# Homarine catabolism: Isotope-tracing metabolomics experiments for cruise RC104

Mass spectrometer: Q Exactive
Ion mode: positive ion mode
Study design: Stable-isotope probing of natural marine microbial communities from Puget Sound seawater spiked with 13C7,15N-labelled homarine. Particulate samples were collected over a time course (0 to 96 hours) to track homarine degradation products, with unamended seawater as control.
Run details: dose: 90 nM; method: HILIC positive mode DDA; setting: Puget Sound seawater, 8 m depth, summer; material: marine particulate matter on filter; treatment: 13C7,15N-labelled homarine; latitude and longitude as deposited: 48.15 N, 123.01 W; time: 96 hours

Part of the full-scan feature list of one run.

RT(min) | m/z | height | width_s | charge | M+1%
14.54 | 243.206 | 9.3e3 | 11 | - | -
14.56 | 345.989 | 5.0e4 | 18 | - | -
14.56 | 698.909 | 3.8e4 | 18 | - | -
14.56 | 395.951 | 3.3e4 | 22 | - | -
14.56 | 585.862 | 2.8e4 | 26 | 1 | 52
14.56 | 222.011 | 2.8e4 | 36 | - | -
14.56 | 83.536 | 2.4e4 | 8 | - | -
14.56 | 83.038 | 2.0e4 | 34 | - | -
14.56 | 826.983 | 1.8e4 | 15 | - | -
14.56 | 700.870 | 1.5e4 | 27 | - | -
14.56 | 296.935 | 1.5e4 | 25 | - | -
14.56 | 817.948 | 1.4e4 | 17 | - | -
14.56 | 264.032 | 1.4e4 | 14 | - | -
14.56 | 816.949 | 1.3e4 | 19 | - | -
14.56 | 493.957 | 1.1e4 | 8 | - | -
14.56 | 570.832 | 1.0e4 | 11 | - | -
14.56 | 186.185 | 1.0e4 | 27 | - | -
14.56 | 716.833 | 9.4e3 | 8 | - | -
14.56 | 463.925 | 8.9e3 | 11 | - | -
14.57 | 204.000 | 7.9e4 | 43 | - | -
14.57 | 60.058 | 5.2e4 | 30 | - | -
14.57 | 511.895 | 4.5e4 | 27 | - | -
14.57 | 205.001 | 3.6e4 | 36 | - | -
14.57 | 482.964 | 3.6e4 | 25 | - | -
14.57 | 335.964 | 3.0e4 | 26 | - | -
14.57 | 213.098 | 3.0e4 | 150 | - | -
14.57 | 609.862 | 3.0e4 | 27 | - | -
14.57 | 577.972 | 2.9e4 | 15 | - | -
14.57 | 700.855 | 2.6e4 | 22 | - | -
14.57 | 596.994 | 2.6e4 | 17 | - | -
14.57 | 115.059 | 2.5e4 | 21 | - | -
14.57 | 436.878 | 2.4e4 | 33 | - | -
14.57 | 231.994 | 2.3e4 | 6 | - | -
14.57 | 279.961 | 2.3e4 | 20 | - | -
14.57 | 712.952 | 2.2e4 | 21 | - | -
14.57 | 278.012 | 2.0e4 | 36 | - | -
14.57 | 828.880 | 1.9e4 | 18 | - | -
14.57 | 462.978 | 1.9e4 | 15 | - | -
14.57 | 815.849 | 1.8e4 | 33 | - | -
14.57 | 203.994 | 1.6e4 | 32 | - | -
14.57 | 683.829 | 1.6e4 | 29 | - | -
14.57 | 270.975 | 1.4e4 | 21 | - | -
14.57 | 365.957 | 1.4e4 | 25 | - | -
14.57 | 404.987 | 1.4e4 | 31 | - | -
14.57 | 135.102 | 1.3e4 | 28 | - | -
14.57 | 374.931 | 1.3e4 | 23 | - | -
14.57 | 611.859 | 1.2e4 | 21 | - | -
14.57 | 423.898 | 1.2e4 | 14 | - | -
14.59 | 765.494 | 6.0e4 | 15 | - | -
14.59 | 469.918 | 5.7e4 | 22 | - | -
14.59 | 766.492 | 5.2e4 | 12 | 1 | 50
14.59 | 364.014 | 5.2e4 | 18 | - | -
14.59 | 650.500 | 5.2e4 | 11 | 1 | 65
14.59 | 826.884 | 5.1e4 | 18 | - | -
14.59 | 367.971 | 5.1e4 | 26 | - | -
14.59 | 448.899 | 5.0e4 | 21 | - | -
14.59 | 161.059 | 4.5e4 | 21 | - | -
14.59 | 598.892 | 4.4e4 | 17 | - | -
14.59 | 699.904 | 4.4e4 | 18 | - | -
14.59 | 597.958 | 4.1e4 | 20 | - | -
14.59 | 310.952 | 3.6e4 | 22 | - | -
14.59 | 179.981 | 3.1e4 | 31 | - | -
14.59 | 510.846 | 3.0e4 | 26 | - | -
14.59 | 711.988 | 2.8e4 | 18 | - | -
14.59 | 102.536 | 2.4e4 | 33 | - | -
14.59 | 461.927 | 2.3e4 | 36 | - | -
14.59 | 625.839 | 2.3e4 | 21 | - | -
14.59 | 354.925 | 1.8e4 | 24 | - | -
14.59 | 254.973 | 1.6e4 | 20 | - | -
14.59 | 295.988 | 1.5e4 | 22 | - | -
14.59 | 579.870 | 1.5e4 | 11 | - | -
14.59 | 798.823 | 8.8e3 | 13 | - | -
14.61 | 73.532 | 7.4e4 | 54 | - | -
14.61 | 161.970 | 7.0e4 | 40 | - | -
14.61 | 252.964 | 6.8e4 | 25 | - | -
14.61 | 880.488 | 5.4e4 | 10 | 1 | 72
14.61 | 535.506 | 3.0e4 | 13 | - | -
14.61 | 814.900 | 2.8e4 | 21 | - | -
14.61 | 220.970 | 2.5e4 | 37 | - | -
14.61 | 232.999 | 2.5e4 | 15 | - | -
14.61 | 195.959 | 2.5e4 | 37 | - | -
14.61 | 239.018 | 2.2e4 | 29 | - | -
14.61 | 568.836 | 1.9e4 | 25 | - | -
14.61 | 823.490 | 1.9e4 | 14 | - | -
14.61 | 205.998 | 1.6e4 | 26 | - | -
14.61 | 252.013 | 1.6e4 | 10 | - | -
14.61 | 699.807 | 1.5e4 | 29 | - | -
14.61 | 252.021 | 1.5e4 | 8 | - | -
14.61 | 708.497 | 1.4e4 | 8 | - | -
14.61 | 147.092 | 1.4e4 | 73 | - | -
14.61 | 153.957 | 1.4e4 | 29 | - | -
14.61 | 347.984 | 1.3e4 | 17 | - | -
14.61 | 825.987 | 1.3e4 | 8 | - | -
14.61 | 156.984 | 1.1e4 | 33 | - | -
14.61 | 142.123 | 1.1e4 | 28 | - | -
14.64 | 103.051 | 7.6e4 | 29 | - | -
14.64 | 368.905 | 6.4e4 | 22 | - | -
14.64 | 296.972 | 4.8e4 | 24 | - | -
14.64 | 584.911 | 3.6e4 | 21 | - | -
14.64 | 235.950 | 3.0e4 | 27 | - | -
